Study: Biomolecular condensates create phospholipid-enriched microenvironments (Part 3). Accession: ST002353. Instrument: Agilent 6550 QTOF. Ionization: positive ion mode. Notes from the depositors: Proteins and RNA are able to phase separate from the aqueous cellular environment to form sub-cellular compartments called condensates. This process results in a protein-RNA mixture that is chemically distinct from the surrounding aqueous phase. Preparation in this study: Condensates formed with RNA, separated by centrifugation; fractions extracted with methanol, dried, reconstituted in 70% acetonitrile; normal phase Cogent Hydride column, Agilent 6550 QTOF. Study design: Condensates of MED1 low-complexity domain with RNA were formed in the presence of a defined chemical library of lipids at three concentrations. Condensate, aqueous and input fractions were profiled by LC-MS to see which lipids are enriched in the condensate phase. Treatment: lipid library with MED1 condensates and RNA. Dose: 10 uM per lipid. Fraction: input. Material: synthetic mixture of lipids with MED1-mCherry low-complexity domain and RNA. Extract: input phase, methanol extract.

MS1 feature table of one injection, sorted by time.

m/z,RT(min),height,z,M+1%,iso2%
225.148,1.66,1.6e4,-,-,-
594.493,1.66,1.5e4,-,-,-
292.225,1.66,1.4e4,-,-,-
183.101,1.66,1.4e4,-,-,-
314.270,1.66,1.3e4,-,-,-
238.179,1.66,1.3e4,-,-,-
196.169,1.66,1.3e4,-,-,-
271.195,1.66,1.3e4,-,-,-
264.195,1.66,1.2e4,-,-,-
328.211,1.66,1.2e4,-,-,-
273.172,1.66,1.2e4,-,-,-
121.101,1.66,1.1e4,-,-,-
323.185,1.66,1.1e4,-,-,-
349.018,1.66,8.9e3,-,-,-
177.088,1.68,3.1e4,-,-,-
239.079,1.68,2.8e4,-,-,-
207.099,1.68,1.8e4,-,-,-
358.295,1.68,1.3e4,-,-,-
402.320,1.70,2.5e4,-,-,-
427.354,1.70,2.4e4,-,-,-
411.360,1.70,2.0e4,-,-,-
100.075,1.70,1.9e4,-,-,-
481.404,1.70,1.8e4,-,-,-
471.378,1.70,1.5e4,-,-,-
268.226,1.70,1.2e4,-,-,-
195.101,1.71,2.5e4,-,-,-
415.085,1.71,2.2e4,-,-,-
172.097,1.71,1.9e4,-,-,-
272.189,1.71,1.6e4,-,-,-
165.090,1.71,1.4e4,-,-,-
296.105,1.73,2.2e4,-,-,-
189.087,1.73,1.8e4,-,-,-
247.093,1.73,1.6e4,-,-,-
224.165,1.73,1.6e4,-,-,-
281.248,1.75,2.9e4,-,-,-
686.543,1.75,2.7e4,-,-,-
903.397,1.75,2.4e4,-,-,-
396.394,1.75,1.6e4,-,-,-
943.421,1.75,1.5e4,-,-,-
672.525,1.76,2.5e4,-,-,-
500.379,1.76,2.4e4,-,-,-
292.114,1.81,2.7e4,-,-,-
314.096,1.81,1.6e4,-,-,-
566.418,1.83,3.1e4,-,-,-
401.212,1.83,2.4e4,-,-,-
708.491,1.83,1.9e4,-,-,-
176.961,1.83,1.4e4,-,-,-
721.507,1.85,1.1e4,-,-,-
329.095,1.86,1.5e4,-,-,-
333.054,1.86,1.3e4,-,-,-
369.319,1.86,1.2e4,-,-,-
722.096,1.88,1.5e4,-,-,-
473.265,1.88,1.3e4,-,-,-
143.081,1.88,1.3e4,-,-,-
85.010,1.88,1.2e4,-,-,-
776.136,1.88,1.1e4,-,-,-
415.085,1.90,1.5e4,-,-,-
211.169,1.90,1.4e4,-,-,-
724.106,1.90,1.0e4,-,-,-
282.279,1.90,1.0e4,-,-,-
766.530,1.91,2.4e4,1,52,-
237.221,1.91,2.4e4,-,-,-
371.075,1.91,1.9e4,-,-,-
273.223,1.91,1.5e4,-,-,-
557.097,1.91,1.4e4,-,-,-
217.112,1.91,1.3e4,-,-,-
931.152,1.91,1.3e4,-,-,-
240.157,1.91,1.1e4,-,-,-
202.143,1.91,1.1e4,-,-,-
425.366,1.91,8.8e3,-,-,-
279.160,1.93,2.5e4,-,-,-
149.059,1.93,2.4e4,-,-,-
629.152,1.93,2.4e4,-,-,-
285.242,1.93,2.4e4,-,-,-
255.160,1.93,2.4e4,-,-,-
187.071,1.93,2.3e4,-,-,-
688.520,1.93,2.0e4,-,-,-
229.143,1.93,1.9e4,-,-,-
111.044,1.93,1.6e4,-,-,-
181.122,1.93,1.6e4,-,-,-
329.270,1.93,1.5e4,-,-,-
155.071,1.93,1.4e4,-,-,-
203.106,1.93,1.4e4,-,-,-
169.087,1.93,1.4e4,-,-,-
338.235,1.93,1.2e4,-,-,-
656.529,1.93,1.2e4,-,-,-
286.207,1.93,1.2e4,-,-,-
192.087,1.93,1.1e4,-,-,-
181.048,1.93,1.0e4,-,-,-
616.484,1.93,1.0e4,-,-,-
131.081,1.95,2.9e4,-,-,-
299.258,1.95,2.6e4,-,-,-
297.278,1.95,2.5e4,-,-,-
278.181,1.95,2.2e4,-,-,-
342.226,1.95,2.0e4,-,-,-
199.133,1.95,1.7e4,-,-,-
277.248,1.95,1.6e4,-,-,-
583.415,1.95,1.5e4,-,-,-
225.184,1.95,1.2e4,-,-,-
145.098,1.95,1.2e4,-,-,-
275.164,1.95,1.2e4,-,-,-
219.103,1.95,1.1e4,-,-,-
213.113,1.95,1.1e4,-,-,-
197.153,1.95,1.1e4,-,-,-
239.199,1.95,1.1e4,-,-,-
281.209,1.95,1.1e4,-,-,-
327.078,1.95,1.0e4,-,-,-
493.388,1.95,9.9e3,-,-,-
173.131,1.95,8.9e3,-,-,-
335.330,1.96,3.1e4,-,-,-
213.183,1.96,2.6e4,-,-,-
307.299,1.96,2.5e4,-,-,-
271.227,1.96,2.5e4,-,-,-
283.263,1.96,2.5e4,-,-,-
285.206,1.96,2.3e4,-,-,-
159.076,1.96,2.2e4,-,-,-
291.263,1.96,2.1e4,-,-,-
280.190,1.96,2.1e4,-,-,-
325.273,1.96,1.9e4,-,-,-
287.193,1.96,1.8e4,-,-,-
370.224,1.96,1.8e4,-,-,-
161.095,1.96,1.7e4,-,-,-
121.051,1.96,1.7e4,-,-,-
167.106,1.96,1.6e4,-,-,-
287.224,1.96,1.6e4,-,-,-
325.310,1.96,1.6e4,-,-,-
300.255,1.96,1.5e4,-,-,-
372.315,1.96,1.5e4,-,-,-
259.157,1.96,1.5e4,-,-,-
253.215,1.96,1.5e4,-,-,-
185.117,1.96,1.4e4,-,-,-
298.202,1.96,1.4e4,-,-,-
346.259,1.96,1.4e4,-,-,-
201.108,1.96,1.3e4,-,-,-
392.288,1.96,1.2e4,-,-,-
232.155,1.96,1.2e4,-,-,-
355.256,1.96,1.2e4,-,-,-
199.097,1.96,1.2e4,-,-,-
295.262,1.96,1.1e4,-,-,-
281.174,1.96,1.1e4,-,-,-
256.158,1.96,1.1e4,-,-,-
356.318,1.96,1.1e4,-,-,-
269.174,1.96,1.1e4,-,-,-
179.107,1.96,1.1e4,-,-,-
193.122,1.96,1.1e4,-,-,-
275.256,1.96,1.0e4,-,-,-
279.269,1.96,9.8e3,-,-,-
205.085,1.96,9.6e3,-,-,-
367.320,1.96,9.6e3,-,-,-
258.173,1.96,9.6e3,-,-,-
384.349,1.96,9.5e3,-,-,-
223.128,1.96,9.4e3,-,-,-
182.081,1.96,9.3e3,-,-,-
332.184,1.98,3.1e4,-,-,-
260.184,1.98,2.9e4,-,-,-
213.149,1.98,2.7e4,-,-,-
376.211,1.98,2.6e4,-,-,-
313.160,1.98,2.6e4,-,-,-
195.136,1.98,2.4e4,-,-,-
327.289,1.98,2.4e4,-,-,-
313.237,1.98,2.3e4,-,-,-
225.148,1.98,2.2e4,-,-,-
173.082,1.98,2.2e4,-,-,-
257.176,1.98,2.2e4,-,-,-
370.259,1.98,2.1e4,-,-,-
354.285,1.98,2.1e4,-,-,-
271.191,1.98,2.1e4,-,-,-
267.169,1.98,2.1e4,-,-,-
299.222,1.98,2.1e4,-,-,-
243.159,1.98,2.0e4,-,-,-
246.170,1.98,1.9e4,-,-,-
286.239,1.98,1.7e4,-,-,-
199.169,1.98,1.7e4,-,-,-
211.132,1.98,1.6e4,-,-,-
301.226,1.98,1.6e4,-,-,-
223.168,1.98,1.5e4,-,-,-
251.197,1.98,1.5e4,-,-,-
259.197,1.98,1.4e4,-,-,-
330.264,1.98,1.4e4,-,-,-
197.118,1.98,1.4e4,-,-,-
328.287,1.98,1.3e4,-,-,-
279.231,1.98,1.3e4,-,-,-
288.216,1.98,1.3e4,-,-,-
261.242,1.98,1.3e4,-,-,-
374.290,1.98,1.3e4,-,-,-
358.296,1.98,1.2e4,-,-,-
118.086,1.98,1.2e4,-,-,-
265.214,1.98,1.2e4,-,-,-
249.221,1.98,1.1e4,-,-,-
303.267,1.98,1.1e4,-,-,-
363.361,1.98,1.1e4,-,-,-
297.206,1.98,9.9e3,-,-,-
191.105,1.98,9.8e3,-,-,-
155.106,1.98,9.6e3,-,-,-
191.143,1.98,9.3e3,-,-,-
279.195,1.98,8.9e3,-,-,-
253.145,1.98,8.8e3,-,-,-
255.194,2.00,3.1e4,-,-,-
283.226,2.00,2.4e4,-,-,-
273.172,2.00,2.2e4,-,-,-
